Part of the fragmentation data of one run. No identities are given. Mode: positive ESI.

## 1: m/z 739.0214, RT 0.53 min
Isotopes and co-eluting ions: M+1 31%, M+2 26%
329.006 [100] | 351.230 [65] | 374.370 [66] | 566.993 [83]

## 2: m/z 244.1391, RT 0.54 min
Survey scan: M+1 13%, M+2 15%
101.009 [8] | 119.019 [100] | 137.030 [68] | 142.035 [61] | 160.045 [30] | 161.044 [3] | 161.066 [79] | 163.141 [3] | 169.797 [3] | 179.076 [76] | 184.082 [6] | 203.052 [5] | 203.113 [3] | 221.122 [3]

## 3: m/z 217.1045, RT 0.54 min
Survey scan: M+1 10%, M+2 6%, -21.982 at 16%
50.530 [7] | 56.208 [8] | 62.816 [8] | 64.304 [8] | 65.573 [8] | 67.692 [8] | 87.052 [8] | 169.938 [9] | 213.338 [8] | 217.105 [100]

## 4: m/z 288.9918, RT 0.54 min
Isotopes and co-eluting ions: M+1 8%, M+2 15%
51.955 [18] | 64.978 [61] | 88.864 [18] | 104.993 [100] | 186.003 [27] | 206.990 [27]

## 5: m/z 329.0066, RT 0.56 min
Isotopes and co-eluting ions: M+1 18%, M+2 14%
104.993 [100] | 247.004 [20] | 303.857 [2]

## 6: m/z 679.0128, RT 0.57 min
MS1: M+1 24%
96.890 [22] | 104.993 [45] | 186.996 [88] | 214.121 [19] | 258.075 [20] | 268.998 [100]

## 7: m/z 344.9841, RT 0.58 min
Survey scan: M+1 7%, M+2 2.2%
52.705 [4] | 52.720 [4] | 53.468 [3] | 100.622 [6] | 104.993 [100] | 123.353 [6] | 169.628 [4] | 187.435 [5] | 261.030 [9] | 262.980 [22]

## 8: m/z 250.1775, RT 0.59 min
136.081 [72] | 164.822 [74] | 229.001 [86] | 250.177 [100]

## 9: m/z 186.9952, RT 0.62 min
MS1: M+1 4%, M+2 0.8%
104.993 [100]

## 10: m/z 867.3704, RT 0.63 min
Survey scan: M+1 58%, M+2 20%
112.102 [52] | 193.225 [61] | 202.927 [59] | 370.903 [57] | 453.166 [100]

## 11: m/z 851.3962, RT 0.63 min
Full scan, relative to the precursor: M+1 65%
202.891 [30] | 320.016 [33] | 437.193 [100] | 464.297 [32] | 846.504 [33]

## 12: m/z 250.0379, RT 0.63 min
53.058 [51] | 54.905 [53] | 117.005 [71] | 227.022 [100]

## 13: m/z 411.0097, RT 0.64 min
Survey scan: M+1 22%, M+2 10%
104.993 [100] | 247.003 [59] | 312.019 [9] | 404.208 [9]

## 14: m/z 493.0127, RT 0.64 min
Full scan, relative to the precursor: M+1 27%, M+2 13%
53.882 [11] | 54.476 [13] | 55.790 [10] | 59.764 [9] | 61.529 [10] | 90.752 [13] | 104.993 [100] | 164.283 [13] | 247.003 [66] | 481.765 [14]

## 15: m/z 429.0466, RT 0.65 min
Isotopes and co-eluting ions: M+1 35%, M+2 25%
51.701 [67] | 62.531 [73] | 82.204 [81] | 87.609 [79] | 88.719 [82] | 91.058 [81] | 104.873 [88] | 110.465 [78] | 196.616 [100]

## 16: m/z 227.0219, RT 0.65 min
62.983 [100] | 121.017 [30] | 123.011 [6] | 133.883 [7] | 139.027 [23] | 144.032 [46] | 144.985 [11] | 162.043 [22] | 163.064 [23] | 167.055 [10] | 181.074 [13]

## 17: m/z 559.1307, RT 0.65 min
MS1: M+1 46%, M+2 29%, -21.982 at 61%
53.967 [44] | 77.986 [42] | 99.891 [40] | 197.999 [46] | 208.196 [52] | 506.808 [53] | 559.129 [100]

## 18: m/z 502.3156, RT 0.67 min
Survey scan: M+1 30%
88.113 [100] | 148.842 [12] | 295.997 [14] | 331.152 [14]

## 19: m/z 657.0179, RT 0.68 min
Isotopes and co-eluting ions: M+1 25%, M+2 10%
53.992 [66] | 102.999 [76] | 159.125 [88] | 259.895 [86] | 278.780 [100] | 630.297 [86]

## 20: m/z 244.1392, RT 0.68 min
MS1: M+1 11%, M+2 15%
101.009 [10] | 119.019 [100] | 137.029 [68] | 142.035 [63] | 143.056 [3] | 160.045 [31] | 161.045 [3] | 161.066 [88] | 179.040 [3] | 179.076 [80] | 181.919 [2] | 184.083 [6]

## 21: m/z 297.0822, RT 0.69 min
84.947 [17] | 91.058 [21] | 225.043 [20] | 225.287 [19] | 266.999 [38] | 283.031 [100]

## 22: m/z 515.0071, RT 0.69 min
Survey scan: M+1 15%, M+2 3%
53.966 [9] | 77.099 [9] | 101.071 [12] | 104.993 [75] | 165.839 [9] | 186.995 [100] | 268.997 [40] | 371.257 [9]

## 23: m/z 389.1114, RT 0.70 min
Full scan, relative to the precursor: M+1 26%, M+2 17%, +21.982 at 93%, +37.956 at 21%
54.984 [56] | 104.993 [100] | 123.006 [64] | 225.043 [81]

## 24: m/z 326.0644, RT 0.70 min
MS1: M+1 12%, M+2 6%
62.983 [75] | 67.100 [22] | 97.877 [25] | 112.041 [24] | 135.886 [25] | 137.001 [24] | 261.031 [100] | 285.038 [93]

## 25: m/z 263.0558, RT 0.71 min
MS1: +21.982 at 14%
104.993 [78] | 119.019 [80] | 137.029 [44] | 161.066 [79] | 179.076 [67] | 263.056 [100]

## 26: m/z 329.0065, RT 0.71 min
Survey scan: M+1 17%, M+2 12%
77.936 [3] | 104.993 [100] | 128.954 [2] | 227.023 [3] | 247.004 [15]

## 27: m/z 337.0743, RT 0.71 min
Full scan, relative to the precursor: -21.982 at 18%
106.041 [5] | 107.132 [5] | 143.136 [6] | 288.706 [6] | 337.075 [100]

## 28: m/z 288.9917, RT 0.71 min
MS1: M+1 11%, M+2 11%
60.023 [16] | 64.978 [100] | 104.993 [89] | 171.032 [21] | 206.989 [25] | 234.285 [25] | 271.857 [21] | 272.966 [19]

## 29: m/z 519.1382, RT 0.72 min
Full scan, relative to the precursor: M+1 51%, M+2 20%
54.069 [35] | 60.937 [41] | 60.940 [49] | 138.059 [46] | 162.198 [48] | 181.226 [42] | 437.191 [100]

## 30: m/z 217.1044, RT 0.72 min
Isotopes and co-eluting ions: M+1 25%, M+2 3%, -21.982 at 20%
60.893 [10] | 71.965 [10] | 97.983 [10] | 217.105 [100]

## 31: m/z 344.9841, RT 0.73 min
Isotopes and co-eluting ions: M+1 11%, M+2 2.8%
104.993 [100] | 109.941 [6] | 196.178 [7] | 261.030 [21] | 262.981 [30]

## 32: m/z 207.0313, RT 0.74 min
58.951 [17] | 64.978 [26] | 67.996 [22] | 87.955 [20] | 142.035 [42] | 143.036 [100] | 161.046 [65]

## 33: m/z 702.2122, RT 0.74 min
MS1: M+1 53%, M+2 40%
91.058 [100] | 102.021 [81] | 120.092 [72] | 202.005 [69]

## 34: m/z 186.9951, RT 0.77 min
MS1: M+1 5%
104.993 [100] | 145.097 [2]

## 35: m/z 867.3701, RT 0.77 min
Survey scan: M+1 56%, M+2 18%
114.906 [6] | 152.804 [6] | 453.167 [100] | 558.336 [7] | 563.298 [8] | 746.391 [8]

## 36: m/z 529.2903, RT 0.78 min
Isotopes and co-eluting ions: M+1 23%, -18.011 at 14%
115.087 [100] | 171.984 [17] | 346.737 [22] | 376.376 [20] | 476.690 [20]

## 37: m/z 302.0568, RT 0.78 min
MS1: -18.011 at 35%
55.652 [19] | 64.382 [18] | 79.178 [20] | 89.315 [23] | 114.742 [22] | 127.403 [21] | 162.355 [23] | 182.690 [21] | 233.678 [26] | 302.058 [100]

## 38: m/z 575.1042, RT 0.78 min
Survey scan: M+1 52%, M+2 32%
76.622 [79] | 103.161 [75] | 137.577 [93] | 171.291 [87] | 463.397 [100] | 551.492 [90]

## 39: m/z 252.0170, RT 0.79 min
80.442 [33] | 83.702 [34] | 89.899 [33] | 93.712 [35] | 205.988 [36] | 229.001 [100]

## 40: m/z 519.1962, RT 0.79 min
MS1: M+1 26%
54.997 [9] | 110.923 [10] | 167.055 [12] | 209.818 [11] | 299.060 [19] | 322.692 [12] | 350.712 [13] | 437.193 [100]

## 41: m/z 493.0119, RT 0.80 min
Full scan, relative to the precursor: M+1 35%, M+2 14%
50.039 [21] | 104.993 [100] | 247.005 [87] | 288.932 [33]

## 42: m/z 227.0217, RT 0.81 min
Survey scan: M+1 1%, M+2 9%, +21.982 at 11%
62.983 [56] | 70.931 [6] | 114.922 [8] | 121.017 [64] | 139.027 [36] | 144.032 [100] | 162.043 [39] | 163.064 [34] | 167.056 [10] | 181.074 [29] | 222.237 [10] | 223.014 [9] | 227.021 [18]

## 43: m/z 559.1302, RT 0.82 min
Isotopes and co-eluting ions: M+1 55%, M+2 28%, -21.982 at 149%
80.972 [76] | 122.929 [76] | 172.873 [76] | 198.994 [100] | 502.860 [85]

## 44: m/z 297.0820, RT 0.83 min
64.072 [3] | 73.047 [8] | 91.058 [26] | 203.026 [3] | 225.043 [12] | 265.020 [4] | 266.998 [19] | 281.051 [30] | 281.076 [3] | 283.030 [100]

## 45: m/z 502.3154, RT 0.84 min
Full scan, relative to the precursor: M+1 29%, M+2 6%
88.113 [100] | 139.993 [4] | 180.031 [4] | 323.939 [5] | 367.655 [5]

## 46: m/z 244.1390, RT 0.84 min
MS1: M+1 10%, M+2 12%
101.009 [11] | 119.019 [100] | 137.029 [65] | 142.035 [67] | 142.107 [2] | 160.045 [32] | 161.066 [89] | 179.038 [3] | 179.053 [3] | 179.076 [75] | 180.100 [2] | 184.082 [7] | 185.896 [2] | 217.978 [2] | 231.960 [3]

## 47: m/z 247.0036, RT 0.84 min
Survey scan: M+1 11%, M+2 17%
58.888 [3] | 66.886 [3] | 104.993 [100] | 124.087 [6] | 162.044 [4] | 175.137 [3]

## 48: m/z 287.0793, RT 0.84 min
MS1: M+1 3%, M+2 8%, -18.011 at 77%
62.983 [36] | 84.027 [39] | 227.022 [100] | 227.041 [62] | 229.000 [78] | 273.308 [34]

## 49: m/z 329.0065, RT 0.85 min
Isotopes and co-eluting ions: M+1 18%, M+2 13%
104.993 [100] | 217.787 [4] | 227.021 [5] | 247.004 [17]

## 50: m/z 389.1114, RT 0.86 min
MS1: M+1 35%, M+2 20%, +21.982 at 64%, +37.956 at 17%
83.871 [41] | 87.314 [45] | 104.993 [100]

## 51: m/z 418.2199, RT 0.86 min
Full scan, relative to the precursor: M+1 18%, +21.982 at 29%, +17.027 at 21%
51.015 [36] | 68.961 [40] | 119.086 [100] | 120.089 [69] | 135.081 [58] | 141.121 [39] | 191.107 [69] | 222.778 [53] | 225.903 [43]

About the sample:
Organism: Homo sapiens
Mass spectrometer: Thermo Scientific Q Exactive Orbitrap
This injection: clinical group: secondary progressive multiple sclerosis; method: lipidomics positive mode; time: run-in end (before transplantation); treatment: intracerebroventricular transplantation of allogeneic neural stem cells; material: cerebrospinal fluid; time group: REND
Title: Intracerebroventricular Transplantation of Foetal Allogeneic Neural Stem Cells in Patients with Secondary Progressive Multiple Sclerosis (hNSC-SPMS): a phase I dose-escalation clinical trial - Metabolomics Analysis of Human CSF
